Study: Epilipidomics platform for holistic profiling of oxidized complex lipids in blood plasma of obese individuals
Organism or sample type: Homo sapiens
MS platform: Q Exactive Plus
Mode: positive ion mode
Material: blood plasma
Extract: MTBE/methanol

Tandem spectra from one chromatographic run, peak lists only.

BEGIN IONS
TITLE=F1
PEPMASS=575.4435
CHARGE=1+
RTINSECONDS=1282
81.0704 100
95.0858 83
57.0708 76
67.0550 66
69.0705 53
109.1013 48
71.0863 39
83.0860 38
55.0550 28
99.9293 26
202.8378 26
END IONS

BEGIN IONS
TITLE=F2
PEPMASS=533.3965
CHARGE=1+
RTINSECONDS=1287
57.0707 100
263.1638 61
55.0187 58
143.0166 50
172.0961 37
END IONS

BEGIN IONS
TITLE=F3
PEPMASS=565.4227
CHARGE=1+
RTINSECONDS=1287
282.2788 100
310.3101 93
281.2947 17
309.3260 17
299.3049 5
327.3374 3
57.0709 3
61.0769 3
71.0863 2
73.9493 1
81.0705 1
95.0859 1
END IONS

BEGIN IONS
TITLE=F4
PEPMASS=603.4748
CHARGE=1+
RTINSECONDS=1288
69.0707 100
55.0552 65
95.0860 60
81.0706 57
379.7810 55
237.8825 51
83.0860 51
211.1196 50
343.3768 47
121.1011 47
250.8367 44
517.2291 44
END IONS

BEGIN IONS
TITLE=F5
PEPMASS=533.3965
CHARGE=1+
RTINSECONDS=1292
57.0708 100
263.1628 77
107.0496 73
108.0532 46
251.1268 32
67.0546 28
END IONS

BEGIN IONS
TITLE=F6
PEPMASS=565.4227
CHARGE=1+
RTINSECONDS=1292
310.3101 100
282.2788 93
281.2946 15
309.3260 15
299.3053 4
57.0708 3
327.3369 3
61.0768 2
71.0863 2
81.0706 2
95.0861 2
194.2114 1
293.9825 1
END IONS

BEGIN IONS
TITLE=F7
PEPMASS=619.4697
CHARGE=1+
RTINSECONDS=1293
95.0863 100
109.1019 77
51.0590 74
328.2097 71
521.2457 69
97.1023 60
END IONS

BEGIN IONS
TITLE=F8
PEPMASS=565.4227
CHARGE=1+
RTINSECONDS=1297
282.2791 100
310.3101 83
309.3264 14
281.2962 13
299.3081 6
95.0865 4
256.2599 4
55.0552 4
284.1952 4
386.3272 4
116.0101 3
170.9644 3
266.0616 3
END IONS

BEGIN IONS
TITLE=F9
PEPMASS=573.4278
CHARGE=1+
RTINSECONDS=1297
95.0857 100
109.1019 72
265.8193 56
56.0800 54
170.8239 48
END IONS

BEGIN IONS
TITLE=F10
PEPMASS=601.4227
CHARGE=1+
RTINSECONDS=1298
95.0861 100
89.0602 90
69.0706 82
272.7062 57
57.0707 54
163.9807 54
END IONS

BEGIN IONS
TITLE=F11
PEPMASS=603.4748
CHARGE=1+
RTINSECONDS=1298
95.0858 100
69.0706 89
55.0550 71
83.0862 69
91.0657 54
71.0863 49
367.4479 44
341.1867 42
END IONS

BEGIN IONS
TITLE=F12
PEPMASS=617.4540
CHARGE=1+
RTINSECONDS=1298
86.0970 100
87.1004 16
86.9092 12
69.0707 6
241.9776 4
END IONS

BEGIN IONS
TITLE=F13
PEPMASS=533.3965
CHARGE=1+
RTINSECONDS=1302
107.0495 100
108.0528 46
149.0597 29
150.0631 19
57.0708 13
163.1117 9
164.1152 8
71.0863 7
109.0550 5
151.0652 4
121.0648 4
58.0742 3
85.1019 3
122.0687 2
263.1638 2
205.1218 2
220.1765 2
165.1183 2
END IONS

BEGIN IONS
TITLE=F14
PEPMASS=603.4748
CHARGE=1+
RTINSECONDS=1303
67.0551 100
72.0816 91
95.0858 89
69.0706 82
55.0552 52
494.1045 51
138.1331 50
268.7455 50
308.6784 46
343.4083 42
END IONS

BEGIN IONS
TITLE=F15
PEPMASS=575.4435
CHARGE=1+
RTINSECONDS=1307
95.0859 100
57.0708 93
435.4300 85
71.0861 76
205.2349 74
83.0861 71
527.9457 67
69.0710 65
END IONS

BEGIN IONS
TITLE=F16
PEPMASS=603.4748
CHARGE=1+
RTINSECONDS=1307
83.0862 100
81.0705 88
95.0862 69
73.0291 51
97.1017 44
154.9161 41
176.9996 41
67.0551 40
140.0802 40
75.0098 37
END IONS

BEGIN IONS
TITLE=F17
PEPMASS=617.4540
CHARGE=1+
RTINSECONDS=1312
86.0971 100
338.0901 49
85.1070 41
358.6711 41
53.9768 39
63.9829 38
END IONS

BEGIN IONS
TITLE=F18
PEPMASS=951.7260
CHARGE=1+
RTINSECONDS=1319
81.0705 100
95.0861 96
67.0550 88
109.1014 87
83.0863 67
801.1456 62
669.4632 62
331.1893 62
459.7122 61
79.0549 61
121.1012 56
114.9319 50
69.0709 49
79.9724 49
174.9388 47
367.4220 45
66.9830 42
67.0829 42
END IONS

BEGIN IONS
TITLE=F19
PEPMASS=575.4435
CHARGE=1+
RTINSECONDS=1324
95.0859 100
81.0705 81
57.0707 75
75.0248 56
69.0705 53
468.2327 52
398.2772 47
146.0337 45
END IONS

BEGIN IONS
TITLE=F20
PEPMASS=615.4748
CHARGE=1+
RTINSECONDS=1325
57.0708 100
69.0707 89
89.0605 71
55.0552 67
81.0710 64
95.0864 58
83.0864 52
67.0552 46
355.7931 42
418.4021 38
324.0300 37
85.1018 36
72.0898 35
71.0866 33
423.6887 33
67.0938 31
449.1344 31
END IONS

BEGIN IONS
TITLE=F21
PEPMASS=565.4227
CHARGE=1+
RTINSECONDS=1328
57.0707 100
282.2791 89
310.3109 85
81.0706 66
71.0862 62
95.0860 54
85.1015 41
83.0864 34
262.9488 30
END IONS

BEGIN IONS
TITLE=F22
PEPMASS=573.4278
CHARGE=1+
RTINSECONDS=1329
470.6862 100
530.5765 90
571.8079 90
271.2056 90
113.0865 88
172.9683 87
END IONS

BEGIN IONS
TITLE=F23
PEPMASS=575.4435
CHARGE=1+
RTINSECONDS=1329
81.0703 100
192.8514 80
69.0709 67
95.0854 66
200.1670 63
149.1553 63
END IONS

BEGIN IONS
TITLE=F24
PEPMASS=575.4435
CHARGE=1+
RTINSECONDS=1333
57.0709 100
95.0860 84
81.0702 81
83.0861 81
482.2632 81
END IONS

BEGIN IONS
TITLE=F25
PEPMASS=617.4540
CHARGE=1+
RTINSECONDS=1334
86.0972 100
533.3614 97
495.3372 84
394.8180 84
220.8590 83
69.9996 78
76.9811 77
330.2455 77
213.2468 75
63.9413 74
412.4849 74
END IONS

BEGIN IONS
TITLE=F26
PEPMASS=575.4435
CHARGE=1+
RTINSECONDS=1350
57.0707 100
95.0859 100
361.1328 95
349.3979 89
73.0286 85
401.9816 83
END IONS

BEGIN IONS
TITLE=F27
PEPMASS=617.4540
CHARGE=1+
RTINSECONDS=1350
69.0706 100
81.0704 79
89.0604 78
95.0853 61
97.1016 59
317.1212 56
57.0708 55
399.1663 55
142.0395 54
233.8648 52
339.2583 50
86.0969 49
END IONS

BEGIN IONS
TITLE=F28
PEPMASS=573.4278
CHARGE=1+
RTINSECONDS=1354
57.0708 100
484.5015 81
310.7752 80
311.7389 79
182.2176 76
111.8805 72
53.0800 72
155.0514 72
245.9973 71
END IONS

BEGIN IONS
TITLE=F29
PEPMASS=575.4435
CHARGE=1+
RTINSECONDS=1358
81.0704 100
95.0857 63
69.0706 57
97.1019 54
83.0861 51
270.9378 48
109.1018 45
449.9129 44
184.9940 41
93.0704 41
236.9489 39
END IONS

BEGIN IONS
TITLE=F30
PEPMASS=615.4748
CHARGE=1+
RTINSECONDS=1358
89.0602 100
74.0078 55
592.2831 50
71.0783 47
END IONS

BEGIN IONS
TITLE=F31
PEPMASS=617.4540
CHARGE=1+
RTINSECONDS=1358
86.0970 100
69.0710 48
197.8979 47
109.0709 42
95.8576 40
END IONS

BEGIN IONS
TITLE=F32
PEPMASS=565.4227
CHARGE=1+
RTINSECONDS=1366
57.0707 100
310.3100 89
95.0859 80
97.1017 71
81.0704 70
89.0599 56
69.0706 56
109.1015 53
71.0864 49
455.9213 45
55.0550 41
261.9969 39
END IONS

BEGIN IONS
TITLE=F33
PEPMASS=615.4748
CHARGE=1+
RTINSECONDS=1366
305.9375 100
353.2450 92
278.1458 87
END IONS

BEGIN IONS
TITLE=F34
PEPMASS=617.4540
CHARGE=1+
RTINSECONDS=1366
86.0969 100
250.2533 70
251.2559 65
69.0705 41
95.0860 38
134.1395 36
596.4490 36
67.0551 35
77.8911 33
83.0859 31
END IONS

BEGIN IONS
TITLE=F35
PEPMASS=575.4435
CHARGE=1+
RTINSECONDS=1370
67.0549 100
95.0862 93
57.0707 84
69.0707 84
83.0864 71
81.0706 69
93.0704 63
381.0854 62
361.4382 58
188.7955 54
105.8553 49
59.9229 49
74.9770 45
183.9604 44
136.1182 42
END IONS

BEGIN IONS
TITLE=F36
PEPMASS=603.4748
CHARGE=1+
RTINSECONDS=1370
69.0707 100
95.0862 94
67.0551 88
81.0706 79
109.1016 63
55.0552 59
93.0704 49
57.0709 43
97.1017 41
83.0860 40
79.0549 31
437.1058 30
54.9026 27
END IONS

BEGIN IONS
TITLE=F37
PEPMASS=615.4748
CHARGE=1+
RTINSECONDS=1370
89.0603 100
356.1006 58
238.0780 54
445.0389 50
81.0703 49
95.0861 49
348.0859 47
337.0299 46
342.0189 44
90.8691 39
END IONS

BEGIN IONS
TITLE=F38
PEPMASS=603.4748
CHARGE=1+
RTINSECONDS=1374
81.0705 100
69.0707 86
83.0861 81
95.0859 73
67.0550 67
109.1012 64
55.0550 56
107.0862 35
97.1015 35
348.1405 33
339.2402 33
194.0821 29
63.8890 28
END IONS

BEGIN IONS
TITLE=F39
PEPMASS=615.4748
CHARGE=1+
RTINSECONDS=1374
89.0603 100
109.1013 63
95.0860 57
100.0109 55
92.9343 52
95.9532 51
163.9269 49
END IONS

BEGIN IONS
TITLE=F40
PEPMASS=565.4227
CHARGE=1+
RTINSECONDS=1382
57.0709 100
282.2798 100
310.3086 94
95.0860 86
71.0862 80
69.0707 58
81.0703 54
89.0603 51
194.8889 39
109.1016 39
515.1496 38
83.0859 36
387.9821 35
374.3583 34
251.1922 33
156.8683 29
END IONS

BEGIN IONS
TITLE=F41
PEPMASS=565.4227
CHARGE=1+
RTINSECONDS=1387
57.0708 100
282.2780 98
81.0707 93
310.3107 80
95.0860 66
71.0863 60
97.1016 54
291.0039 50
53.0355 42
74.0910 39
END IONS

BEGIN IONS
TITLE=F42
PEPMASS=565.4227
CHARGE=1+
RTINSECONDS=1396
57.0707 100
310.3104 85
282.2799 76
69.0708 62
95.0859 52
85.1021 48
297.9264 43
143.1802 39
325.1206 38
472.4044 37
END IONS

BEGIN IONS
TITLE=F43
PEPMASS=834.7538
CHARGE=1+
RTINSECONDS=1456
184.0733 100
95.0860 85
71.0863 57
109.1011 52
81.0703 48
83.0865 44
91.0579 40
767.3061 38
69.0705 37
237.8405 34
275.3081 33
336.2090 33
84.0398 28
END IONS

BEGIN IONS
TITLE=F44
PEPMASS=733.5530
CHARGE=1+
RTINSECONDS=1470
120.9955 100
102.9852 50
57.0708 20
71.0863 18
85.1018 11
74.9907 10
55.0188 8
193.0168 7
121.9986 6
139.0061 5
227.8416 4
58.0739 4
95.0862 4
607.9536 4
207.9111 4
99.1092 3
END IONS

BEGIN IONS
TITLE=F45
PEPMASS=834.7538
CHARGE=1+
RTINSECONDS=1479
184.0728 100
91.0581 92
81.0706 83
95.0857 70
248.2832 67
69.0706 64
101.8707 52
209.2061 46
92.9792 43
END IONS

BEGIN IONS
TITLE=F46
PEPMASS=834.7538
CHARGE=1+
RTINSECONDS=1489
184.0736 100
91.0580 86
81.0708 67
95.0863 67
759.8399 64
313.0867 51
522.3786 49
786.1792 48
330.7344 47
69.0707 47
101.9145 40
END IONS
